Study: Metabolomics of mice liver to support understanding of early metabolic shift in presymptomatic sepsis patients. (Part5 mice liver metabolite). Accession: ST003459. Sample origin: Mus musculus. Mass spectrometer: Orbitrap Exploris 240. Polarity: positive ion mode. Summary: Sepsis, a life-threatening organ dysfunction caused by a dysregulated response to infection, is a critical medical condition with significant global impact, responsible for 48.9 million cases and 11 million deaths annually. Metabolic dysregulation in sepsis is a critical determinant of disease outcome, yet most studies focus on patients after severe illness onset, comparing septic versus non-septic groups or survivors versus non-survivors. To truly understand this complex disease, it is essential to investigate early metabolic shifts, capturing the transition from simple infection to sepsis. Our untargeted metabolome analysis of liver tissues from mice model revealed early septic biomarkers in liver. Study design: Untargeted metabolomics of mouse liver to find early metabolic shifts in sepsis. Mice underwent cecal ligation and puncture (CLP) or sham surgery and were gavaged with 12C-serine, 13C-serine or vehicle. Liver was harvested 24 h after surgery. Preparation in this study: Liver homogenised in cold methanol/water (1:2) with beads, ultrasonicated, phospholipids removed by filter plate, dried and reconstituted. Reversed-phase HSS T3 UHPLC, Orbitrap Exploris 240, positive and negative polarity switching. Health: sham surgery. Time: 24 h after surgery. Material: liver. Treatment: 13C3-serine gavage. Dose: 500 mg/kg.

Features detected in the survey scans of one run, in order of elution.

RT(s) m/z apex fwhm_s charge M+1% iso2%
542 309.204 1.6e5 12 - - -
542 450.824 1.4e5 12 - - -
542 227.128 1.1e5 10 - - -
542 285.242 7.3e5 5 1 17 -
542 293.209 2.1e5 3 - - -
542 253.216 1.5e5 7 - - -
543 275.258 7.0e5 4 - - -
543 275.222 6.9e5 5 - - -
543 415.247 2.3e5 5 - - -
543 399.179 2.0e5 3 - - -
544 292.284 6.2e5 3 - - -
544 355.215 3.6e5 3 - - -
544 659.481 2.2e5 18 - - -
544 300.202 1.0e5 10 - - -
544 316.321 2.4e5 3 - - -
544 183.174 1.7e5 4 - - -
544 115.039 1.6e5 13 - - -
544 116.107 1.5e5 23 - - -
544 102.128 1.4e5 19 - - -
544 146.081 1.4e5 18 - - -
544 130.086 1.3e5 14 - - -
544 173.117 1.3e5 50 - - -
544 396.241 1.3e5 5 - - -
545 719.492 7.4e5 3 - - -
545 397.237 6.6e5 6 - - -
545 392.281 5.5e5 6 - - -
545 357.244 3.8e5 5 - - -
545 727.479 3.5e5 3 - - -
545 375.255 3.4e5 4 - - -
545 406.297 2.8e5 5 - - -
545 394.316 1.7e5 3 - - -
545 131.070 1.5e5 4 - - -
545 411.253 1.5e5 4 - - -
545 133.086 1.5e5 22 - - -
546 790.922 2.1e5 5 - - -
546 659.983 1.6e5 14 - - -
546 321.167 6.5e5 4 - - -
546 450.825 1.4e5 6 - - -
546 83.060 1.3e5 20 - - -
546 282.884 1.0e5 6 - - -
547 297.082 3.8e5 3 - - -
547 749.293 2.0e5 4 - - -
547 123.080 1.4e5 7 - - -
547 298.877 1.3e5 16 - - -
548 592.129 2.2e5 3 - - -
548 363.320 4.5e5 3 - - -
548 421.323 3.6e5 3 - - -
548 698.264 2.1e5 7 - - -
549 163.112 1.9e5 7 - - -
549 708.381 1.5e5 6 - - -
549 226.951 1.6e5 22 - - -
549 683.294 1.4e5 8 - - -
549 226.141 1.2e5 6 - - -
549 186.149 1.2e5 4 - - -
549 127.956 1.2e5 22 - - -
550 247.227 7.5e5 7 - - -
550 675.510 3.3e5 6 - - -
550 746.299 2.9e5 7 - - -
550 87.084 2.2e5 26 - - -
550 445.224 2.2e5 3 - - -
550 660.488 1.7e5 3 - - -
550 616.463 1.6e5 3 - - -
550 747.981 1.6e5 7 - - -
550 361.327 1.5e5 5 - - -
550 682.490 1.4e5 7 - - -
550 269.210 1.3e5 7 - - -
550 213.148 1.1e5 5 - - -
551 319.284 8.1e5 4 - - -
551 459.179 7.5e5 3 - - -
551 423.241 6.7e5 4 - - -
551 467.205 2.7e5 4 - - -
551 179.064 1.6e5 76 - - -
551 237.221 1.4e5 4 - - -
551 421.223 1.1e6 4 1 22 -
551 416.268 9.9e5 4 - - -
551 746.668 9.1e5 10 - - -
551 326.378 4.0e5 3 - - -
551 255.232 3.6e5 10 - - -
551 710.334 3.1e5 5 - - -
551 789.370 2.4e5 5 - - -
551 528.411 2.0e5 7 - - -
551 835.215 1.9e5 7 - - -
551 269.248 1.6e5 7 - - -
551 102.091 1.5e5 74 - - -
552 291.253 1.1e6 9 1 17 -
552 163.977 9.3e5 5 - - -
552 746.457 7.9e5 10 - - -
552 387.274 2.9e5 3 - - -
552 675.415 2.8e5 7 - - -
552 87.077 2.3e5 50 - - -
552 484.384 2.2e5 7 - - -
552 787.041 2.1e5 4 - - -
552 709.684 2.0e5 4 - - -
552 710.233 1.8e5 7 - - -
552 119.959 1.7e5 63 - - -
552 213.185 1.6e5 3 - - -
552 686.440 1.3e5 6 - - -
553 308.280 5.9e5 8 - - -
553 789.147 5.6e5 7 - - -
553 335.279 5.4e5 8 - - -
553 352.306 5.1e5 8 - - -
553 396.332 3.6e5 8 - - -
553 475.449 2.5e5 8 - - -
553 422.311 2.4e5 3 - - -
553 745.610 2.1e5 4 - - -
553 250.178 1.4e5 6 - - -
553 710.384 4.3e5 10 - - -
553 746.825 3.7e5 12 - - -
553 788.314 3.6e5 10 - - -
553 945.373 3.1e5 7 - - -
553 711.930 2.5e5 5 - - -
554 787.815 7.9e5 7 - - -
554 834.392 7.4e5 7 - - -
554 788.204 5.6e5 10 - - -
554 886.477 3.9e5 16 - - -
554 742.825 2.4e5 9 - - -
554 833.922 2.0e5 4 - - -
555 746.562 1.1e6 7 1 31 -
555 787.870 9.1e5 8 2 56 -
555 709.185 8.4e5 3 - - -
555 834.275 8.1e5 10 - - -
555 709.235 8.0e5 12 - - -
555 746.773 6.6e5 8 - - -
555 709.486 6.2e5 5 - - -
555 746.352 6.2e5 11 - - -
555 709.134 5.2e5 5 - - -
555 945.508 5.1e5 3 - - -
555 787.760 4.9e5 9 3 175 -
555 834.038 4.5e5 7 - - -
555 945.243 4.2e5 3 - - -
555 747.930 3.4e5 13 - - -
555 709.033 3.2e5 7 2 112 -
555 784.147 2.7e5 7 - - -
555 749.348 2.7e5 8 - - -
555 835.567 2.5e5 9 - - -
555 886.165 2.3e5 11 - - -
555 709.285 1.1e6 11 1 22 -
555 709.335 1.0e6 8 - - -
555 834.098 8.5e5 8 - - -
555 709.435 7.5e5 12 1 39 -
555 834.215 7.1e5 7 - - -
555 834.509 6.8e5 8 1 50 -
555 747.771 5.7e5 6 - - -
555 710.534 5.7e5 3 - - -
555 746.982 4.6e5 5 - - -
555 301.218 4.6e5 4 - - -
555 109.101 4.3e5 7 - - -
555 788.260 4.2e5 12 - - -
555 95.086 4.1e5 5 - - -
555 675.749 3.8e5 4 - - -
555 791.085 3.8e5 7 - - -
555 372.347 3.7e5 3 - - -
555 747.666 3.7e5 7 - - -
555 789.257 3.6e5 9 - - -
555 789.426 3.4e5 8 - - -
555 415.210 3.2e5 5 - - -
555 574.449 3.2e5 3 - - -
555 791.032 3.1e5 7 - - -
555 749.189 2.9e5 5 - - -
555 306.264 2.7e5 3 - - -
555 745.770 2.4e5 7 - - -
555 637.469 2.2e5 24 2 71 -
556 788.038 1.1e6 8 1 39 -
556 465.249 1.0e6 4 - - -
556 834.450 9.3e5 10 1 39 -
556 363.311 7.3e5 3 - - -
556 886.416 5.9e5 7 - - -
556 318.244 5.5e5 4 - - -
556 886.540 5.2e5 8 - - -
556 834.155 5.1e5 8 - - -
556 886.228 4.8e5 8 - - -
556 835.630 4.7e5 6 - - -
556 579.404 4.7e5 3 - - -
556 675.461 4.6e5 7 - - -
556 789.204 4.3e5 10 - - -
556 323.200 3.6e5 3 - - -
556 201.185 3.4e5 3 - - -
556 749.558 3.3e5 7 - - -
556 709.083 3.2e5 13 - - -
556 746.878 2.9e5 14 - - -
556 834.569 2.7e5 18 - - -
556 945.309 2.6e5 12 3 104 -
556 784.090 2.4e5 12 - - -
556 829.918 1.8e5 5 - - -
557 487.231 1.1e6 4 1 28 -
557 834.333 9.1e5 10 - - -
557 746.720 8.0e5 6 1 69 -
557 886.291 6.2e5 5 - - -
557 789.093 5.9e5 7 - - -
557 945.441 5.2e5 6 - - -
557 310.238 4.4e5 3 - - -
557 749.399 4.1e5 7 - - -
557 385.293 3.6e5 3 - - -
557 503.205 3.5e5 4 - - -
557 835.688 3.2e5 8 - - -
557 749.451 3.0e5 10 - - -
557 749.506 2.7e5 9 - - -
557 788.482 2.3e5 9 2 97 -
557 742.772 2.0e5 10 - - -
557 837.209 1.8e5 5 - - -
